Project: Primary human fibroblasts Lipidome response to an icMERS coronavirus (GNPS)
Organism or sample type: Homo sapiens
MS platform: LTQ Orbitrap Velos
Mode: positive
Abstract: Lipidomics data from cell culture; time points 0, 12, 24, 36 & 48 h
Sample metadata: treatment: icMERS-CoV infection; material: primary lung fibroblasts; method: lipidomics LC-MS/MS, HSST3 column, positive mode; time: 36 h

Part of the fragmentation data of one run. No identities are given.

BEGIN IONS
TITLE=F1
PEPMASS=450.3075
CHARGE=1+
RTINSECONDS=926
387.365 2
390.393 3
391.365 7
392.342 100
393.906 3
415.400 2
431.467 4
432.367 11
433.313 6
END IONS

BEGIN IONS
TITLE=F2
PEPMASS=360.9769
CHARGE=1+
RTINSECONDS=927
116.053 100
117.056 9
118.048 6
213.959 3
229.972 11
230.975 4
231.970 36
241.966 7
285.033 3
360.977 82
END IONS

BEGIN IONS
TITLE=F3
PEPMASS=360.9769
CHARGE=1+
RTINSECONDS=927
88.089 7
116.065 100
117.028 19
211.022 5
212.027 5
213.957 9
284.165 9
285.166 18
327.090 11
328.174 11
END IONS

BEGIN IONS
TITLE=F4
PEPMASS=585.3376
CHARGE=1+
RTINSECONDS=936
123.117 35
159.065 5
176.091 5
202.107 11
216.122 100
242.138 5
324.216 12
331.186 5
371.217 74
585.337 37
END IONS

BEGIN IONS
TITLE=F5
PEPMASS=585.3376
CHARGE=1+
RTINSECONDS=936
159.032 3
216.088 48
298.173 8
331.180 4
371.215 100
371.933 4
397.271 3
416.333 3
453.325 6
538.389 10
END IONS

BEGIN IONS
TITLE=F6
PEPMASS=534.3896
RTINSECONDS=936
133.086 100
134.089 37
165.090 30
177.111 27
277.215 33
278.219 36
279.222 37
404.235 26
405.237 47
517.362 43
END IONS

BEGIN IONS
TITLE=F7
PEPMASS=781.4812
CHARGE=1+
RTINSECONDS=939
390.301 29
581.388 16
651.407 15
721.800 19
723.462 15
745.498 26
749.458 22
763.518 85
764.486 44
781.485 100
END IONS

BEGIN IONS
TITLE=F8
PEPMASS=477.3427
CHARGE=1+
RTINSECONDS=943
102.128 100
210.953 6
228.964 33
306.174 6
308.930 36
363.270 6
364.993 38
390.237 17
421.054 39
477.348 11
END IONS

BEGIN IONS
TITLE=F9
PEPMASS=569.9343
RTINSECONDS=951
116.053 45
135.080 4
184.073 6
229.972 25
239.968 5
283.035 3
327.007 3
358.979 100
END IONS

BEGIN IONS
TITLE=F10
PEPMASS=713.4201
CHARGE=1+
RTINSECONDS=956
123.117 12
159.065 5
166.159 3
176.091 2
202.107 3
216.122 100
242.138 6
298.200 17
499.300 13
713.421 26
END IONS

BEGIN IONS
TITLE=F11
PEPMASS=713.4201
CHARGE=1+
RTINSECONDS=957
159.074 5
216.096 100
242.212 4
298.176 43
416.259 15
459.427 3
499.345 96
538.404 10
581.452 66
695.491 3
END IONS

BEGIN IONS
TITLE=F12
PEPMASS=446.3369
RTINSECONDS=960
121.064 65
122.068 38
133.085 97
134.089 41
165.090 52
166.094 58
279.222 29
316.182 76
317.185 100
362.242 65
END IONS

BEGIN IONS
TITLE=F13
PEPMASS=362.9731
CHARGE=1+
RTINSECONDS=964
90.017 3
116.053 100
117.056 21
118.048 22
231.970 24
232.973 8
233.966 12
241.966 4
243.961 2
362.973 52
END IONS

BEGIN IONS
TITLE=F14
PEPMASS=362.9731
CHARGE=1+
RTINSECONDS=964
88.034 9
116.063 100
117.084 23
118.043 9
286.109 13
287.082 6
289.021 4
329.065 14
330.141 7
345.296 6
END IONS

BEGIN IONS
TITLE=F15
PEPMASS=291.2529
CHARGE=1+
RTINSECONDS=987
89.089 10
133.088 18
151.124 100
179.114 3
207.150 3
221.221 3
229.226 20
245.227 8
273.210 79
274.004 5
END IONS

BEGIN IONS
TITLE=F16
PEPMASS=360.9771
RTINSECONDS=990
116.053 76
117.056 7
118.048 4
213.959 2
229.972 7
230.975 2
231.970 26
241.966 5
285.033 3
360.977 100
END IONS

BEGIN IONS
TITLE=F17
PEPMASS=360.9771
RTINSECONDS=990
88.025 12
116.017 100
117.097 17
284.039 12
285.066 10
287.003 7
326.993 13
328.088 11
342.363 7
343.339 32
END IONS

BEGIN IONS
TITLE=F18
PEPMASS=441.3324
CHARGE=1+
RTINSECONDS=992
269.265 18
309.345 21
311.277 18
381.356 46
383.363 16
385.244 18
409.362 16
422.663 21
423.335 100
424.447 69
END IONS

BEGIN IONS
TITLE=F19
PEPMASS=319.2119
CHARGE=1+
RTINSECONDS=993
135.016 8
137.174 8
149.148 9
179.111 10
197.151 81
207.078 18
263.139 97
273.315 9
301.275 100
302.098 7
END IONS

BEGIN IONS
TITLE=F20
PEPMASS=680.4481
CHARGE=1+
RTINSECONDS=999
103.039 100
104.042 24
105.043 9
121.064 11
233.189 14
234.193 12
277.216 8
278.219 8
494.293 8
495.277 9
END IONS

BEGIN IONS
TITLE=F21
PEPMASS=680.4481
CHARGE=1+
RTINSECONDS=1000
235.107 21
236.085 13
277.226 20
278.197 21
279.197 14
550.361 17
551.433 21
578.555 15
662.535 30
663.521 100
END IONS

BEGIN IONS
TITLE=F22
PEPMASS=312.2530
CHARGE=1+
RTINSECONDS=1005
183.135 100
263.207 3
270.295 5
281.297 16
284.351 4
294.312 17
295.270 5
END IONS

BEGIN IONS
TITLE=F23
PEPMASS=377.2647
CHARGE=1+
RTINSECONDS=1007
193.223 3
293.231 2
317.233 2
321.269 4
341.351 3
345.291 100
359.310 20
360.099 4
END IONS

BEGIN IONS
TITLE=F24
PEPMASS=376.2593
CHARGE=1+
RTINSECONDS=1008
293.253 27
302.313 15
311.107 5
318.388 5
341.287 5
344.387 5
348.341 4
358.393 81
359.097 100
359.999 4
END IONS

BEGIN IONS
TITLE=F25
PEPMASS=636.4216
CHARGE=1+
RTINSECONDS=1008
103.039 100
104.042 22
105.043 8
147.065 9
165.090 9
233.189 9
234.193 8
277.215 13
278.219 15
279.222 10
END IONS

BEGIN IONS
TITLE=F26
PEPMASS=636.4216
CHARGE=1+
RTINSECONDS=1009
235.063 23
236.074 14
277.204 22
278.229 19
279.148 18
323.206 16
506.289 23
507.290 53
618.524 14
619.436 100
END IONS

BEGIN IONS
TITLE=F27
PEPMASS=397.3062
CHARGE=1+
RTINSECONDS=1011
149.082 8
275.271 13
337.260 19
341.255 9
351.370 12
361.273 15
365.203 17
379.347 100
380.318 17
397.310 50
END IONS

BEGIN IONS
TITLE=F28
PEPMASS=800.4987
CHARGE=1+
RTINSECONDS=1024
227.201 100
235.075 2
487.439 10
531.435 6
575.577 2
701.049 5
782.756 7
783.561 57
784.276 2
791.796 4
END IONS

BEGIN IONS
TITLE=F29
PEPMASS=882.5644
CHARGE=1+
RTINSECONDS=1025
298.211 33
385.345 41
467.431 55
499.373 41
581.460 84
585.526 19
668.563 59
699.519 46
750.670 100
865.687 15
END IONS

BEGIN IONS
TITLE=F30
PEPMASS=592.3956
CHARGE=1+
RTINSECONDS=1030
235.143 19
277.253 16
278.254 18
279.223 23
322.299 17
323.264 14
462.319 52
463.322 70
574.462 30
575.462 100
END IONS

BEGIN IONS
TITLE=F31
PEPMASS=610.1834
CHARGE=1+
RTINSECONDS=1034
149.044 17
221.084 27
239.094 16
281.050 13
285.009 27
299.061 22
355.069 100
400.984 11
415.035 10
418.994 7
END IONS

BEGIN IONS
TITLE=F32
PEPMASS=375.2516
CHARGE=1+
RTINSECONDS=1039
207.136 3
259.144 5
274.167 9
291.194 98
318.181 8
332.232 3
375.250 100
END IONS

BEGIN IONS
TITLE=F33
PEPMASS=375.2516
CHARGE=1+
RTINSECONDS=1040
232.135 4
259.164 28
274.171 65
291.203 100
292.162 7
301.168 3
317.247 17
318.209 19
331.295 6
357.279 9
END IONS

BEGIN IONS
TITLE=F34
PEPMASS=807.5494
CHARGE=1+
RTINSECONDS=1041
479.310 8
497.321 6
507.307 9
545.359 6
563.368 100
581.379 25
591.363 17
647.426 97
665.435 20
731.479 7
END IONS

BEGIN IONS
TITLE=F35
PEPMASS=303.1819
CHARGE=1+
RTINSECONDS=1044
135.026 11
149.185 11
163.174 10
219.063 44
220.122 15
233.212 11
247.178 31
257.247 23
285.234 81
303.178 100
END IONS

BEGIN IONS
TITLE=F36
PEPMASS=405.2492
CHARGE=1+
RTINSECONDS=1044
135.066 3
219.123 3
220.107 2
291.194 20
303.181 100
321.191 10
375.251 61
405.249 3
END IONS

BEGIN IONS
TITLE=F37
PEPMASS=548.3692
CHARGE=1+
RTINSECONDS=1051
103.039 100
104.042 27
105.043 11
120.966 10
165.090 12
278.219 11
279.221 11
385.272 13
407.255 13
505.231 19
END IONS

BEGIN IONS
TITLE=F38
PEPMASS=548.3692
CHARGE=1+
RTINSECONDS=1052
235.079 19
236.080 16
277.189 13
278.190 19
417.234 31
418.223 100
419.195 81
505.295 19
530.363 51
531.384 58
END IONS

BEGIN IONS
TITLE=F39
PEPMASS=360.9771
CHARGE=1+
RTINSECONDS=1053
116.053 100
117.056 8
118.048 6
229.972 9
230.975 3
231.970 31
241.965 6
285.033 3
360.976 67
END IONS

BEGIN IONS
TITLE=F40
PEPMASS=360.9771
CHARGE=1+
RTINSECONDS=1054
116.026 44
233.239 12
303.301 13
305.217 11
315.227 19
319.210 17
325.322 19
333.297 12
342.413 29
343.242 100
END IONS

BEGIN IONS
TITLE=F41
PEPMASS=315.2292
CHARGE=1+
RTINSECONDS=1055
149.122 13
231.213 13
241.229 11
245.152 48
259.202 20
273.223 11
279.318 9
296.318 9
297.252 100
298.251 20
END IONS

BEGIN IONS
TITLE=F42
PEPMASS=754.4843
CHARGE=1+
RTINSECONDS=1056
184.136 24
302.186 8
371.258 80
385.259 33
453.327 100
467.469 18
654.503 69
707.599 21
736.655 8
737.650 7
END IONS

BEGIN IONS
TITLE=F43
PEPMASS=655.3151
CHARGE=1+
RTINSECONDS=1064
181.025 6
283.109 8
313.119 22
369.182 38
487.126 10
542.177 5
543.189 86
598.237 7
599.251 100
655.310 51
END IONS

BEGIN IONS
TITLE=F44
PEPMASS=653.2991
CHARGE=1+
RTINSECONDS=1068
541.212 17
579.289 13
581.331 6
597.284 100
597.890 3
635.324 22
END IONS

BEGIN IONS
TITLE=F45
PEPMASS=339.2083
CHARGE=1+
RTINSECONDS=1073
151.103 4
217.119 5
265.223 3
275.255 4
279.132 2
283.134 100
285.247 2
293.229 8
303.250 11
321.263 85
END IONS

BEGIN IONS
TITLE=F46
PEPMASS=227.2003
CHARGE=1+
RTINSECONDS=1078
111.107 6
133.076 3
165.112 5
167.191 8
169.134 12
171.088 7
181.174 12
191.182 41
209.196 100
210.193 7
END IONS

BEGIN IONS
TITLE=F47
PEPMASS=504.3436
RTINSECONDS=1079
103.039 100
104.042 26
105.043 14
121.064 18
122.068 8
165.090 11
166.094 9
278.218 7
279.222 7
354.190 7
END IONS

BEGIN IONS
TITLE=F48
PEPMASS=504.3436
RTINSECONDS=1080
209.159 6
210.125 5
235.126 5
236.158 6
322.300 5
373.264 37
374.261 100
375.239 83
486.365 30
487.403 44
END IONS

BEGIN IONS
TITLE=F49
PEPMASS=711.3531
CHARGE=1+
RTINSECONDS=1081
623.486 16
637.359 17
651.530 42
653.465 40
675.756 18
679.564 31
692.700 16
693.583 100
694.566 54
703.179 58
END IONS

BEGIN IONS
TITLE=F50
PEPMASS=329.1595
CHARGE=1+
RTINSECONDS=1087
187.111 80
213.081 17
217.077 13
251.015 21
252.997 38
255.187 13
268.299 63
269.207 73
273.100 83
311.197 100
END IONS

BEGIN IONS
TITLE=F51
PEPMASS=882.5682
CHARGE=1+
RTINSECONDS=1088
298.185 59
385.290 15
467.359 85
499.360 41
581.437 100
668.601 58
750.683 32
782.580 96
795.611 24
865.622 37
END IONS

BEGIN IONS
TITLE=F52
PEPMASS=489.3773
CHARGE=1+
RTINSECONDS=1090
233.115 6
335.278 8
369.346 3
377.273 100
378.157 3
383.269 3
417.437 3
471.331 12
472.394 12
474.434 5
END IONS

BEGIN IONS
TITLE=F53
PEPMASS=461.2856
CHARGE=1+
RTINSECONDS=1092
321.354 20
339.279 16
348.346 80
349.357 22
401.387 13
403.391 15
405.376 54
417.281 12
443.429 100
444.440 21
END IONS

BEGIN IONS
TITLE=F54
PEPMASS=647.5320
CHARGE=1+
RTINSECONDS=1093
396.286 5
460.463 4
508.457 58
526.510 7
534.620 4
535.481 100
546.812 3
547.506 6
600.619 34
629.564 13
END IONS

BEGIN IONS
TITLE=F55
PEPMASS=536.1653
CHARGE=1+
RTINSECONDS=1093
149.044 50
167.055 15
221.083 11
223.063 10
281.050 61
299.061 100
341.017 9
344.975 20
359.027 16
415.035 45
END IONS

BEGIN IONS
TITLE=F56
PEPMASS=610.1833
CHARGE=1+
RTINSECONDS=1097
149.044 16
221.084 24
239.094 15
281.050 13
285.009 27
299.061 21
355.069 100
400.984 11
415.035 10
418.994 7
END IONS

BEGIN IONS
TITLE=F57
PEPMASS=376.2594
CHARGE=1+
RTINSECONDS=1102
293.212 31
302.241 17
313.327 6
318.310 9
320.225 7
332.284 6
341.333 12
357.379 8
358.356 70
359.121 100
END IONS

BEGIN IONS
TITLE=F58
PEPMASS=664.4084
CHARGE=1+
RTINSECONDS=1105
156.952 26
229.080 3
271.019 23
501.243 3
551.413 7
552.478 3
573.463 3
608.475 10
615.293 100
647.575 7
END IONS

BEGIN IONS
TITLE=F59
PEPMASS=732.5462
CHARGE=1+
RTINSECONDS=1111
97.101 4
111.116 4
117.091 15
131.070 7
133.086 100
169.194 3
175.096 4
177.111 28
184.073 34
257.246 4
END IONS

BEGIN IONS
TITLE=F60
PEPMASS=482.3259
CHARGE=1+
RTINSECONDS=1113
104.082 6
184.020 18
195.117 4
379.333 3
464.364 100
465.362 35
482.332 4
END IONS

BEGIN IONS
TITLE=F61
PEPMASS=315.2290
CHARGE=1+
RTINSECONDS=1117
133.074 24
149.109 19
165.161 25
177.093 17
209.106 46
233.129 26
257.266 17
259.232 30
287.276 16
297.295 100
END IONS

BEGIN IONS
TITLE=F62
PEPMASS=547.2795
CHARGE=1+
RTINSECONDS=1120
255.207 20
435.389 9
436.376 22
461.449 20
462.475 9
487.250 9
505.295 12
530.426 35
531.436 23
539.896 100
END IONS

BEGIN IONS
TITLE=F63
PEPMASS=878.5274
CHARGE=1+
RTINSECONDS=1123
229.175 10
271.016 73
385.352 13
499.376 8
613.468 7
801.673 8
842.716 26
843.650 100
860.539 7
861.768 16
END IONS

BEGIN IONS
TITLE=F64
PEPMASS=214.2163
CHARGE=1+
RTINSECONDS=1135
102.119 7
112.065 6
144.170 12
154.185 9
157.024 6
158.018 100
158.868 12
178.136 17
179.171 28
196.189 56
END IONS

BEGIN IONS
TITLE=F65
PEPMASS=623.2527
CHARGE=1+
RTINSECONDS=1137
175.111 14
255.077 14
313.119 10
369.182 11
393.085 30
449.148 15
525.178 14
567.188 100
581.240 9
623.251 42
END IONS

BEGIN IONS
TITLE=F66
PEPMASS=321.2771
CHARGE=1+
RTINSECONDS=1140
149.050 5
151.158 5
205.231 4
209.077 100
221.202 4
263.244 6
265.165 5
275.271 6
285.208 4
303.211 60
END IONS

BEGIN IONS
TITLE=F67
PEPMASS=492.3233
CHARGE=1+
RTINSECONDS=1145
102.067 17
124.080 11
131.069 6
133.086 100
155.098 11
177.112 42
221.136 8
239.105 8
379.268 67
380.273 79
END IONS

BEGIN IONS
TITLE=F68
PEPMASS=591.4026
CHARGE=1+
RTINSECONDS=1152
478.439 4
479.430 4
531.474 3
533.379 100
545.352 4
556.407 2
559.473 3
573.404 14
574.477 51
582.996 3
END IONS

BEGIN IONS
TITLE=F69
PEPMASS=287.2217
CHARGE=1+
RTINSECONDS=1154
149.088 18
165.151 13
177.149 25
203.179 28
213.162 17
217.185 21
231.217 44
245.272 14
255.220 17
269.137 100
END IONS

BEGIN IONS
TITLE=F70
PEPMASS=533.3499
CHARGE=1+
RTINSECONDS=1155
390.366 15
392.416 33
473.400 21
475.403 22
477.372 16
497.508 14
501.446 17
515.443 100
516.439 55
524.996 13
END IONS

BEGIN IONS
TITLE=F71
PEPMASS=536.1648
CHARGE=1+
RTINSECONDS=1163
149.044 63
167.055 18
221.084 10
223.063 8
225.042 8
281.050 59
299.061 100
344.975 32
359.027 15
415.035 20
END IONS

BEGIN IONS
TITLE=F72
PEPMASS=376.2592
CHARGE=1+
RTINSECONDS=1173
292.265 9
293.203 34
302.232 17
313.237 8
316.275 11
318.292 8
320.298 8
340.341 8
358.350 91
359.103 100
END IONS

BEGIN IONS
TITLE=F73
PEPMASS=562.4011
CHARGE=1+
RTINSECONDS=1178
281.347 11
450.495 9
504.433 8
527.442 10
530.523 9
543.587 9
544.454 35
545.429 46
552.722 9
553.572 100
END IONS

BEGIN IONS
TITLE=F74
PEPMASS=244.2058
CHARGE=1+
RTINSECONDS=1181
167.200 7
184.186 2
202.203 6
208.228 7
209.243 20
216.230 2
226.267 100
227.155 52
227.775 7
END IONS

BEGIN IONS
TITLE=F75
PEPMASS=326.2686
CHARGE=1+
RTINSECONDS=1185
284.294 36
298.309 100
END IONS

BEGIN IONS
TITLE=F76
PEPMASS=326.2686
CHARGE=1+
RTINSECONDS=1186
183.080 100
183.825 3
267.332 2
270.267 2
284.340 20
291.291 6
298.332 73
308.302 27
309.290 23
END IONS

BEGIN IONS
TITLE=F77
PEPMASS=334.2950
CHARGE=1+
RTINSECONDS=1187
85.113 9
113.026 31
130.981 100
211.160 6
212.129 9
233.237 7
296.310 10
299.293 5
316.239 24
317.157 14
END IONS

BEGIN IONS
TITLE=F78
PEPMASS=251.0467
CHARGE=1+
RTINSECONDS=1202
111.151 7
123.087 9
151.174 8
167.211 6
175.142 6
181.191 7
193.090 13
209.181 18
232.220 11
233.207 100
END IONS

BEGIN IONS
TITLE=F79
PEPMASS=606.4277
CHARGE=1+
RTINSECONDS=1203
466.494 25
492.523 22
493.507 100
494.499 40
548.592 13
551.336 20
571.524 13
588.491 65
589.534 55
594.952 14
END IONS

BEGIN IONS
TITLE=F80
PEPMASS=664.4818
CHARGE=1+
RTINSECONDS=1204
552.395 24
604.730 6
606.360 100
607.532 16
608.479 92
629.585 7
637.729 5
646.537 29
647.603 45
653.296 8
END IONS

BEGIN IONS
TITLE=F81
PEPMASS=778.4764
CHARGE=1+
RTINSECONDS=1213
156.914 59
229.060 12
271.013 83
385.014 15
573.259 6
593.610 6
687.448 7
729.412 100
760.487 7
761.631 17
END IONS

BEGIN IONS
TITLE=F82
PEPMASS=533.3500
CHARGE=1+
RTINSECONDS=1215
255.217 27
393.270 10
421.456 11
475.525 18
477.330 50
489.471 10
497.521 17
515.459 100
516.538 30
524.923 45
END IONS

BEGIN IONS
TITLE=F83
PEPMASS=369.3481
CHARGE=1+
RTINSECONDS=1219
197.224 10
295.198 9
309.289 37
313.240 19
323.324 11
327.198 27
333.386 13
341.359 9
351.322 100
352.295 28
END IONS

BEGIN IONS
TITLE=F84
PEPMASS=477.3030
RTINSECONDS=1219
102.128 100
149.059 3
243.135 15
309.113 4
314.276 4
364.175 10
365.177 17
415.388 4
434.234 6
459.385 5
END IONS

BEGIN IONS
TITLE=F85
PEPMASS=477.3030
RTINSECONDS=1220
364.196 5
365.192 9
377.654 3
419.409 10
420.294 32
421.266 100
441.411 2
458.508 3
459.360 18
460.330 7
END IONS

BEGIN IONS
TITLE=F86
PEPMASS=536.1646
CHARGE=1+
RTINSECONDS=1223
149.045 50
167.055 14
221.084 10
223.063 11
281.051 60
299.061 100
341.017 8
344.975 19
359.028 15
415.036 45
END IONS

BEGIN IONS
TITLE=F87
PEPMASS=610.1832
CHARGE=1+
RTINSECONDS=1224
149.045 16
221.084 25
239.094 15
281.051 12
285.009 27
299.061 20
355.069 100
400.984 12
415.036 10
418.995 6
END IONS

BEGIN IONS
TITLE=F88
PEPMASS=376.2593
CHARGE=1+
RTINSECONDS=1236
293.245 32
302.306 15
316.316 8
330.377 6
341.268 11
344.350 6
348.399 11
358.298 100
359.202 98
360.097 6
END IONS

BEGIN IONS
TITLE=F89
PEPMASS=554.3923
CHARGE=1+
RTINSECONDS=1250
354.286 7
369.298 2
413.345 11
481.241 9
496.358 57
511.312 4
518.739 3
519.540 4
536.532 11
537.479 100
END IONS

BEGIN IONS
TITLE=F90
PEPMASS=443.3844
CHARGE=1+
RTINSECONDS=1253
299.169 18
300.193 22
359.281 13
369.223 19
385.355 21
387.261 16
397.356 17
407.325 15
425.360 100
426.325 36
END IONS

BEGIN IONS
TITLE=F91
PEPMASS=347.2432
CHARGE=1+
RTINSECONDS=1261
191.137 4
193.137 6
225.198 10
235.120 22
263.227 5
289.203 4
291.155 100
311.292 4
329.273 71
330.225 10
END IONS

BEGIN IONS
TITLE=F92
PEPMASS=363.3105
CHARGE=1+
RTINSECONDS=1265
133.086 9
195.122 3
251.046 100
307.109 76
END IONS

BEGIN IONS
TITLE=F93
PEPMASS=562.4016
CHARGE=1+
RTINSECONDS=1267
231.216 15
391.947 18
450.498 27
454.718 18
499.526 17
502.348 12
526.515 13
527.420 20
544.688 100
545.445 29
END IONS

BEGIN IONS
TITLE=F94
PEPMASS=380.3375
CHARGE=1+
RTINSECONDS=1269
320.380 4
344.342 7
348.357 4
352.359 4
362.374 47
363.343 100
364.285 3
END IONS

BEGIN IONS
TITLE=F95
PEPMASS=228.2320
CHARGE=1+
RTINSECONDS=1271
123.094 18
152.181 21
168.209 22
168.998 16
170.114 19
175.175 28
182.191 27
193.209 47
210.190 100
211.220 88
END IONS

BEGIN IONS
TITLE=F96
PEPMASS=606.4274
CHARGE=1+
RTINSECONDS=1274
183.999 28
265.235 47
493.506 60
494.539 50
548.439 34
551.325 55
588.530 100
589.453 46
594.963 50
597.975 28
END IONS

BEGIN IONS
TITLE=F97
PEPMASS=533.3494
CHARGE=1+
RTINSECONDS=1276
255.199 66
421.372 8
435.169 7
473.463 13
476.324 7
477.272 100
497.423 9
515.357 85
516.479 12
522.416 9
END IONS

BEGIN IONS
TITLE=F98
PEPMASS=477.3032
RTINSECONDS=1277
102.128 49
133.085 4
155.009 4
314.275 7
364.174 14
365.176 22
416.224 12
421.238 6
433.232 13
434.235 100
END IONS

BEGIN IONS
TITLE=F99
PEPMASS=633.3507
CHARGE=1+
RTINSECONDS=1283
100.076 6
123.117 28
136.052 26
216.122 100
218.130 6
383.253 14
419.230 61
570.350 9
597.374 6
633.349 55
END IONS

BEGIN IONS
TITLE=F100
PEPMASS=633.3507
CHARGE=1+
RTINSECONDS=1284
216.092 20
383.293 6
419.306 47
501.370 3
567.479 6
570.470 3
597.468 100
598.439 3
615.547 3
616.502 3
END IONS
